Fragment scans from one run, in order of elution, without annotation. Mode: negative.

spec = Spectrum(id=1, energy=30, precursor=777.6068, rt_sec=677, ms2=[(168.0423,5),(253.2170,100),(254.2204,64),(255.2327,51),(256.2361,31)])

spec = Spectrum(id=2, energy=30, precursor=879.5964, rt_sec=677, ms2=[(77.9378,18),(98.9496,19),(98.9536,23),(144.0421,18),(281.2471,31),(302.8191,88),(302.8410,100),(329.2471,32),(358.8195,22),(561.9929,22),(720.7715,23),(720.8395,48),(865.1804,22)])

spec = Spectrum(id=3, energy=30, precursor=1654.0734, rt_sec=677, ms2=[(148.5541,14),(155.4253,11),(161.7150,12),(161.8212,11),(183.1561,15),(194.2137,12),(287.6817,14),(302.8253,100),(302.8469,19),(399.4369,12),(560.7906,17),(634.4070,13),(662.1786,13),(716.2162,15),(716.2852,35),(1022.6471,14),(1227.2704,16),(1260.5522,14)])

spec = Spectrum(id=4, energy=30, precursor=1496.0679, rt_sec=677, ms2=[(140.0107,5),(253.2174,13),(255.2327,46),(259.2429,10),(281.2485,10),(302.8195,5),(302.8400,8),(303.2329,100),(309.9683,4),(452.2785,6),(702.1791,5)])

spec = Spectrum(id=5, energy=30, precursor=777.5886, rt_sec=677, ms2=[(168.0425,5),(253.2170,100),(254.2204,63),(255.2326,55),(256.2361,32)])

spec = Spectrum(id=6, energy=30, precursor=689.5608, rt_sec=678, ms2=[(62.0516,5),(78.9578,24),(86.9194,6),(140.0107,12),(168.0423,73),(253.2169,100),(254.2205,84),(255.2329,47),(256.2359,35),(302.8361,19),(316.9970,6),(343.1873,6),(689.5601,35)])

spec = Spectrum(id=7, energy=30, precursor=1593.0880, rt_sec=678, ms2=[(121.0011,13),(152.9950,30),(187.2804,16),(190.3588,14),(241.0134,21),(251.6404,13),(270.4511,17),(281.2485,58),(283.2635,70),(302.8168,27),(302.8381,100),(417.2419,16),(419.2546,21),(448.9105,16),(719.9553,38),(861.5494,42),(963.2141,18),(1047.2211,16),(1106.8049,17)])

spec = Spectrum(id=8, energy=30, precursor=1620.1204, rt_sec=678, ms2=[(134.6350,21),(162.6801,20),(241.0117,39),(258.2764,23),(281.2490,62),(302.8201,100),(302.8423,72),(312.0738,22),(360.3646,24),(371.8487,19),(379.8604,23),(380.5701,28),(418.2448,21),(539.5258,23),(596.5144,24),(714.0103,61),(818.2492,21),(862.5585,46),(1426.7787,23),(1591.5696,28)])

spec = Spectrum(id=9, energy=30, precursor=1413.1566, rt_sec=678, ms2=[(114.9462,23),(218.8048,28),(234.2381,27),(302.8348,100),(305.9388,25),(445.7610,26),(498.3010,27),(561.1848,27),(631.4160,28),(702.4951,42),(719.2919,33),(721.4476,32),(799.1150,26)])

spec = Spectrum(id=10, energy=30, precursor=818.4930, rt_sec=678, ms2=[(62.0775,27),(251.1608,27),(264.8704,35),(302.8241,100),(462.6714,24),(645.8307,30),(702.3993,49),(798.3233,30)])

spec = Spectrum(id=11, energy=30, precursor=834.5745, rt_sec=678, ms2=[(78.9579,14),(152.9949,49),(283.2640,100),(302.8319,8),(327.2323,7),(419.2567,13),(437.2663,10)])

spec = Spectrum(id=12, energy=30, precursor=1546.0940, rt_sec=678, ms2=[(106.4217,6),(108.4888,6),(133.9639,6),(155.3755,7),(255.2325,49),(302.8330,54),(303.2326,100),(545.3350,8),(605.9629,8),(715.9601,9),(716.0272,14)])

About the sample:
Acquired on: Thermo Q Exactive HF-X Orbitrap
Preparation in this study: Cells treated 24 h, MTBE/methanol lipid extraction with SPLASH LIPIDOMIX internal standard; reversed phase C30 LC, Q Exactive HF-X, polarity switching, MS 200-1400 m/z.
Run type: pooled QC
Method: data-dependent MS2, negative mode
Sample: material: Hep3B Cells; chromatography: Reversed phase; Thermo Accucore C30 (150 x 2.1mm,2.6um)
Project: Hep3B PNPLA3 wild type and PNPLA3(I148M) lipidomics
